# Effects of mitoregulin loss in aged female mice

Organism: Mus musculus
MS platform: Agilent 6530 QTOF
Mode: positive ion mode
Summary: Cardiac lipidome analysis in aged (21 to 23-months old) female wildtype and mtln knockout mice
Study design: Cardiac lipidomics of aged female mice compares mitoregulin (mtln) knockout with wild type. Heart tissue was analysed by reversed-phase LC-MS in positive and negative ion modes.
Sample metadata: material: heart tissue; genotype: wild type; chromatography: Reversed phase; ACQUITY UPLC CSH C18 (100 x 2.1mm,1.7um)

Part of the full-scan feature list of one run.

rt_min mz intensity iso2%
8.28 1348.891 3.5e4 14
8.30 824.618 1.4e5 13
8.31 746.608 2.8e5 11
8.32 708.512 3.7e4 13
8.32 850.631 2.8e4 16
8.34 685.437 6.2e4 11
8.39 796.618 1.5e5 12
8.41 822.636 5.4e4 -
8.43 794.574 3.5e5 -
8.43 800.617 9.9e4 15
8.44 658.542 6.5e4 16
8.45 860.615 3.2e4 -
8.46 838.635 6.1e5 14
8.47 862.635 3.1e5 17
8.47 702.544 2.8e4 -
8.50 752.562 2.6e5 11
8.52 759.641 1.5e6 13
8.52 772.623 1.9e5 14
8.52 778.577 1.5e5 -
8.52 782.607 4.9e4 -
8.52 786.632 4.0e4 -
8.53 781.620 7.9e4 -
8.55 729.426 1.3e5 35
8.56 762.606 1.1e6 18
8.56 784.585 4.3e4 -
8.64 788.619 4.2e6 14
8.64 741.555 4.2e4 43
8.65 811.665 3.5e5 13
8.65 810.601 1.6e5 -
8.65 1576.225 7.0e4 47
8.65 728.559 6.5e4 -
8.66 785.655 4.3e5 12
8.69 796.588 5.3e4 -
8.70 807.621 2.7e4 25
8.76 814.635 2.6e5 13
8.82 566.551 2.9e4 9
8.82 588.533 2.9e4 9
8.88 746.573 4.6e4 13
8.89 615.498 6.0e4 9
8.89 610.541 4.3e4 9
8.95 592.567 3.2e4 10
8.96 636.558 1.3e5 9
8.96 641.513 1.1e5 9
8.97 773.655 2.1e5 12
8.97 657.486 3.3e4 18
8.98 795.635 3.6e4 16
9.08 802.634 3.9e4 -
9.11 804.594 1.5e5 -
9.11 799.671 8.5e4 13
9.11 748.623 7.7e4 -
9.13 565.569 3.1e5 7
9.13 666.690 2.4e5 10
9.13 652.674 2.3e5 10
9.14 587.550 3.3e4 9
9.30 691.527 5.9e4 12
9.31 686.571 3.4e4 14
9.35 835.666 1.3e5 13
9.37 813.688 1.2e6 15
9.40 800.655 2.9e4 -
9.41 787.673 1.5e6 14
9.41 790.647 1.0e5 -
9.41 548.504 6.0e4 7
9.41 791.640 4.2e4 -
9.42 809.653 1.5e5 13
9.43 816.655 1.4e5 13
9.53 1212.722 3.4e4 64
9.53 1142.644 3.0e4 58
9.55 617.512 3.2e4 9
9.56 612.557 3.1e4 11
9.58 667.529 2.2e5 10
9.58 683.502 4.6e4 19
9.59 662.574 2.3e5 10
9.59 769.586 3.8e4 43
9.65 638.573 4.6e4 10
9.66 643.529 4.3e4 12
9.71 616.564 4.8e4 10
9.72 594.582 4.6e4 10
9.74 1059.648 1.6e5 24
9.77 570.445 6.8e4 8
9.79 646.614 3.0e4 13
9.79 668.596 2.9e4 -
9.82 620.598 4.9e4 10
9.84 801.687 2.0e5 13
9.84 642.581 5.3e4 -
9.84 823.667 3.1e4 15
10.00 694.720 5.6e4 12
10.00 680.704 5.5e4 12
10.01 593.599 7.5e4 9
10.01 615.581 2.8e4 11
10.25 815.703 2.2e5 12
10.25 837.683 4.2e4 15
10.44 647.463 2.2e7 13
10.50 749.750 2.7e4 15
10.52 670.612 3.1e4 11
10.53 622.615 1.4e5 10
10.53 723.734 3.3e4 14
10.55 709.719 3.9e4 14
10.56 644.596 6.3e4 10
10.59 809.486 8.8e4 18
10.87 118.122 7.0e4 -
